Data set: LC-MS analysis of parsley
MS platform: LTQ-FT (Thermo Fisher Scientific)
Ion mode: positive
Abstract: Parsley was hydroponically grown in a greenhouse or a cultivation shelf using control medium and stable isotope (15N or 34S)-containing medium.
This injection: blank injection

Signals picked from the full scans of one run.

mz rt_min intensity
502.6349 94.15 1.0e4
343.2663 94.15 7.6e3
552.9046 94.19 1.8e4
253.0859 94.19 1.3e4
502.6429 94.19 1.2e4
345.2818 94.19 9.7e3
324.2070 94.19 6.8e3
502.6200 94.22 1.9e4
585.4701 94.22 1.3e4
460.7369 94.22 9.8e3
198.1851 94.22 5.8e3
789.8159 94.26 1.7e4
394.9194 94.26 1.4e4
722.5050 94.26 8.4e3
1118.8682 94.26 6.5e3
329.2680 94.26 5.3e3
520.9670 94.29 6.6e3
502.6348 94.33 1.8e4
654.5389 94.33 1.3e4
325.2555 94.33 6.1e3
394.9113 94.36 1.3e4
460.7254 94.36 9.7e3
519.3371 94.36 6.2e3
565.6077 94.36 5.9e3
368.4249 94.36 5.3e3
1047.8272 94.36 5.3e3
637.5406 94.40 1.2e4
519.7123 94.40 8.3e3
559.0150 94.40 6.0e3
502.6090 94.43 1.7e4
394.9171 94.43 1.6e4
1105.7225 94.43 1.4e4
368.5899 94.43 1.3e4
921.4421 94.43 1.2e4
1121.4902 94.43 8.3e3
426.2881 94.43 5.9e3
329.2869 94.43 5.4e3
674.5929 94.43 5.2e3
644.5912 94.50 1.1e4
381.2429 94.50 8.4e3
751.7724 94.54 1.9e4
519.9626 94.54 1.8e4
517.2216 94.54 8.7e3
559.8857 94.54 8.1e3
678.4784 94.54 7.3e3
844.0864 94.54 5.8e3
368.5876 94.54 5.8e3
448.2599 94.54 5.8e3
486.2091 94.54 5.2e3
425.2869 94.57 9.5e3
297.2421 94.57 6.6e3
460.7396 94.61 8.8e3
527.4279 94.61 6.6e3
654.5391 94.64 1.3e4
1100.9136 94.64 6.6e3
502.6336 94.72 1.6e4
394.9255 94.75 1.2e4
634.4521 94.75 6.1e3
343.2660 94.82 8.2e3
552.8575 94.82 6.4e3
450.7877 94.82 5.6e3
1105.7491 94.86 1.2e4
368.5950 94.86 8.3e3
324.2069 94.86 6.7e3
341.2505 94.89 1.7e4
701.5532 94.89 6.7e3
953.8605 94.89 6.1e3
789.8157 94.93 1.7e4
425.2934 94.93 1.2e4
921.4474 94.93 1.2e4
585.4699 94.93 1.0e4
480.8128 94.93 8.6e3
358.3676 94.93 8.0e3
527.4285 94.93 7.8e3
564.2761 94.93 5.2e3
394.9293 94.96 1.4e4
426.2881 94.96 5.6e3
220.3508 94.96 5.4e3
359.2611 94.96 5.4e3
1382.1768 95.00 1.4e4
425.3066 95.00 1.1e4
921.4732 95.00 1.1e4
282.2790 95.00 9.4e3
634.4522 95.00 7.8e3
745.5400 95.00 6.6e3
864.6257 95.00 5.7e3
448.2599 95.03 6.6e3
614.3410 95.07 1.7e4
678.4784 95.07 8.3e3
614.2796 95.07 6.0e3
1158.9550 95.07 5.5e3
639.5384 95.07 5.2e3
502.6402 95.10 1.5e4
394.9336 95.10 1.2e4
425.3126 95.10 9.8e3
844.0876 95.10 6.0e3
359.2610 95.10 6.0e3
789.8386 95.14 1.7e4
282.2788 95.14 1.0e4
834.6139 95.14 5.5e3
253.0858 95.17 1.1e4
502.6088 95.21 8.7e3
394.9080 95.21 6.8e3
345.2818 95.25 9.2e3
754.6398 95.25 5.5e3
425.3000 95.28 1.1e4
343.2662 95.28 7.7e3
448.5395 95.28 6.2e3
449.9419 95.28 5.5e3
502.6447 95.31 9.9e3
368.5965 95.31 9.1e3
324.2068 95.31 6.9e3
527.0729 95.31 5.6e3
502.6246 95.35 2.0e4
522.2270 95.35 5.3e3
425.3088 95.38 7.0e3
502.6333 95.42 1.5e4
590.4263 95.42 7.7e3
253.0858 95.46 1.2e4
309.2605 95.49 5.6e3
502.6368 95.53 1.6e4
426.2882 95.53 6.2e3
399.2537 95.53 5.6e3
425.3129 95.56 8.8e3
480.1707 95.60 7.5e3
481.2310 95.60 5.3e3
324.2068 95.63 7.1e3
220.3431 95.63 5.2e3
789.8034 95.67 1.4e4
552.8587 95.67 9.3e3
368.5864 95.67 8.1e3
345.2819 95.67 8.0e3
198.1853 95.67 6.0e3
329.2865 95.67 5.8e3
1042.8725 95.67 5.4e3
282.2791 95.70 1.2e4
502.6474 95.70 1.0e4
329.2684 95.70 5.8e3
371.1011 95.74 1.1e4
341.2506 95.74 9.9e3
565.5670 95.74 5.3e3
425.2913 95.77 8.1e3
789.8304 95.81 1.9e4
1348.9179 95.81 1.1e4
789.8169 95.84 1.7e4
394.9193 95.84 1.6e4
368.5919 95.84 1.3e4
921.4604 95.84 1.2e4
425.2961 95.84 1.2e4
1343.8791 95.84 1.1e4
460.7379 95.84 1.1e4
821.6029 95.84 5.4e3
516.7257 95.84 5.4e3
517.4693 95.84 5.4e3
585.4701 95.88 1.2e4
368.5961 95.88 1.1e4
425.3018 95.88 1.1e4
546.5965 95.92 5.9e3
552.8758 95.95 1.9e4
820.5989 95.95 9.9e3
1121.5025 95.95 5.4e3
341.2506 95.99 9.5e3
343.2661 95.99 8.6e3
696.5985 95.99 6.1e3
502.6283 96.02 1.9e4
637.5410 96.02 1.3e4
749.4236 96.02 5.8e3
522.2280 96.06 6.0e3
253.0859 96.09 1.4e4
282.2791 96.09 1.2e4
776.5725 96.09 8.8e3
399.2535 96.09 6.7e3
502.6433 96.13 1.7e4
789.8614 96.13 1.6e4
637.5410 96.13 1.3e4
345.2819 96.13 8.9e3
674.5935 96.13 7.2e3
546.5976 96.13 6.2e3
552.9216 96.16 1.6e4
614.3530 96.16 1.5e4
502.6515 96.16 1.4e4
450.5058 96.16 9.6e3
559.8849 96.16 5.9e3
426.2878 96.16 5.6e3
614.3635 96.16 5.5e3
1382.1719 96.20 1.7e4
1105.7523 96.20 1.6e4
460.7486 96.20 1.3e4
425.3091 96.20 1.2e4
953.8422 96.20 8.6e3
844.0866 96.20 5.9e3
394.9299 96.23 1.9e4
789.8433 96.23 1.9e4
368.6005 96.23 1.3e4
921.4753 96.23 1.2e4
688.5207 96.23 8.0e3
701.5532 96.23 6.2e3
450.7883 96.23 5.9e3
324.2069 96.23 5.5e3
460.7309 96.27 8.7e3
253.0858 96.31 1.1e4
341.2506 96.31 1.0e4
329.2869 96.31 5.5e3
425.3207 96.34 7.5e3
279.2316 96.34 6.8e3
431.2434 96.34 5.9e3
381.2430 96.34 5.4e3
282.2789 96.38 1.1e4
1041.6359 96.38 7.9e3
638.5450 96.38 6.3e3
495.2928 96.38 5.5e3
502.6417 96.41 1.2e4
341.2506 96.41 9.3e3
641.5569 96.45 6.6e3
368.6013 96.52 6.6e3
984.8295 96.52 5.3e3
1105.7239 96.55 1.2e4
1040.6325 96.55 8.9e3
644.4948 96.59 1.2e4
359.2611 96.59 1.1e4
460.7322 96.59 8.3e3
279.2317 96.59 7.5e3
358.3677 96.59 6.8e3
282.2790 96.62 1.2e4
732.5472 96.62 6.8e3
954.8612 96.66 1.1e4
953.8611 96.66 1.1e4
696.5983 96.66 7.5e3
426.2881 96.66 7.1e3
667.5145 96.66 5.3e3
1382.1561 96.69 1.6e4
789.8252 96.73 1.5e4
644.5913 96.73 1.5e4
996.6056 96.73 7.6e3
345.2817 96.73 7.5e3
440.2671 96.73 6.9e3
430.3166 96.73 6.6e3
297.2423 96.73 6.3e3
1158.9543 96.73 5.5e3
327.5882 96.73 5.5e3
702.5366 96.73 5.3e3
394.8987 96.77 7.9e3
220.3395 96.77 6.1e3
614.2792 96.80 1.9e4
552.8538 96.80 1.8e4
789.7956 96.80 1.7e4
1382.0948 96.80 1.5e4
502.5969 96.80 1.3e4
368.5774 96.80 8.6e3
399.2536 96.80 6.4e3
253.0858 96.84 1.2e4
1121.6520 96.90 6.8e3
649.4500 96.90 6.3e3
789.8557 96.90 6.3e3
517.5930 96.90 6.1e3
458.2781 96.90 5.6e3
394.9055 96.94 1.1e4
425.2844 96.94 9.7e3
864.6267 96.94 9.0e3
345.2816 96.94 6.8e3
527.0720 96.94 5.5e3
325.2557 96.94 5.5e3
552.9002 96.97 1.1e4
691.1265 96.97 9.7e3
502.6357 96.97 7.0e3
789.8364 97.01 1.6e4
565.3709 97.01 1.4e4
460.7426 97.01 9.0e3
394.9302 97.01 8.3e3
502.6050 97.04 1.7e4
415.2532 97.04 8.6e3
706.5824 97.04 8.3e3
789.8148 97.08 2.0e4
394.9164 97.08 1.8e4
368.5888 97.08 1.4e4
425.2957 97.08 1.3e4
460.7336 97.08 1.2e4
745.5366 97.08 7.6e3
775.5175 97.08 7.5e3
449.9423 97.08 5.7e3
401.2901 97.08 5.4e3
950.8302 97.11 5.6e3
282.2790 97.15 1.1e4
1042.8725 97.15 5.9e3
394.9109 97.18 1.5e4
359.2610 97.18 9.4e3
952.5780 97.18 5.3e3
425.2863 97.22 1.1e4
460.7273 97.22 9.4e3
324.2070 97.22 6.0e3
585.4703 97.26 9.7e3
421.2583 97.26 5.6e3
502.6114 97.29 1.9e4
654.5388 97.29 1.5e4
253.0857 97.29 1.1e4
666.5818 97.29 5.6e3
639.5391 97.29 5.3e3
789.8243 97.32 1.5e4
343.2661 97.32 9.3e3
443.2404 97.32 7.4e3
706.5828 97.32 7.2e3
645.4986 97.32 6.7e3
564.2782 97.32 5.8e3
921.4482 97.36 1.2e4
820.5998 97.36 9.9e3
359.2612 97.36 9.5e3
671.5460 97.39 1.6e4
368.5901 97.39 9.0e3
643.5124 97.39 8.7e3
345.2818 97.39 7.9e3
327.5872 97.43 5.6e3
738.5730 97.43 5.4e3
552.8573 97.46 1.5e4
341.2504 97.46 9.7e3
653.5721 97.46 8.8e3
670.7102 97.46 7.2e3
967.8236 97.46 5.9e3
638.5448 97.46 5.6e3
844.0867 97.46 5.3e3
1351.4544 97.46 5.2e3
495.2932 97.50 6.2e3
1382.1153 97.53 1.9e4
789.8029 97.53 1.8e4
614.2817 97.53 1.8e4
502.6066 97.53 1.5e4
691.0625 97.53 1.3e4
368.5837 97.53 9.2e3
614.2684 97.53 5.9e3
282.2790 97.57 1.4e4
614.4840 97.57 1.1e4
643.5118 97.57 8.4e3
790.5884 97.57 8.0e3
552.8488 97.57 6.3e3
1266.1319 97.57 5.9e3
1105.7214 97.60 1.5e4
674.5938 97.60 1.1e4
657.5666 97.60 8.3e3
566.3737 97.60 6.9e3
358.3680 97.60 5.6e3
644.5913 97.64 1.6e4
345.2819 97.64 7.5e3
864.5277 97.64 6.1e3
605.4238 97.68 9.3e3
642.5760 97.68 7.5e3
559.8857 97.68 6.8e3
282.2789 97.71 1.3e4
776.5733 97.71 1.3e4
394.9198 97.71 1.2e4
328.2712 97.71 7.6e3
628.4992 97.71 6.4e3
198.1852 97.71 5.7e3
415.2537 97.71 5.4e3
502.6164 97.75 2.0e4
394.9172 97.75 1.8e4
600.4681 97.75 1.7e4
425.2964 97.75 1.1e4
403.2324 97.75 7.7e3
512.4157 97.75 5.6e3
481.2307 97.75 5.3e3
425.2769 97.78 7.3e3
309.2607 97.78 6.4e3
789.7977 97.81 1.7e4
371.1012 97.81 1.3e4
460.7234 97.81 1.2e4
368.5773 97.81 1.0e4
425.2146 97.81 9.5e3
965.8221 97.85 1.5e4
954.8776 97.85 6.2e3
645.5937 97.85 5.8e3
522.2281 97.88 5.9e3
369.1248 97.88 5.7e3
502.6227 97.92 2.0e4
789.8301 97.92 1.9e4
1382.1595 97.92 1.7e4
425.3002 97.92 1.2e4
198.1852 97.92 5.5e3
329.2681 97.95 5.5e3
654.5394 97.99 1.5e4
921.4743 97.99 1.2e4
570.4574 97.99 9.5e3
638.5569 97.99 6.2e3
657.5665 98.02 8.6e3
702.5353 98.02 6.5e3
449.3800 98.02 5.5e3
426.2880 98.06 7.7e3
345.2819 98.06 6.8e3
502.6309 98.09 1.8e4
644.5911 98.09 1.6e4
1382.1799 98.09 1.5e4
394.9273 98.09 1.3e4
732.5463 98.09 1.2e4
460.7446 98.09 1.1e4
517.3711 98.09 7.1e3
584.4726 98.09 6.1e3
556.4422 98.13 1.6e4
1348.9179 98.13 1.2e4
425.3041 98.13 1.0e4
691.0868 98.13 9.8e3
450.7881 98.13 6.0e3
954.8369 98.13 5.4e3
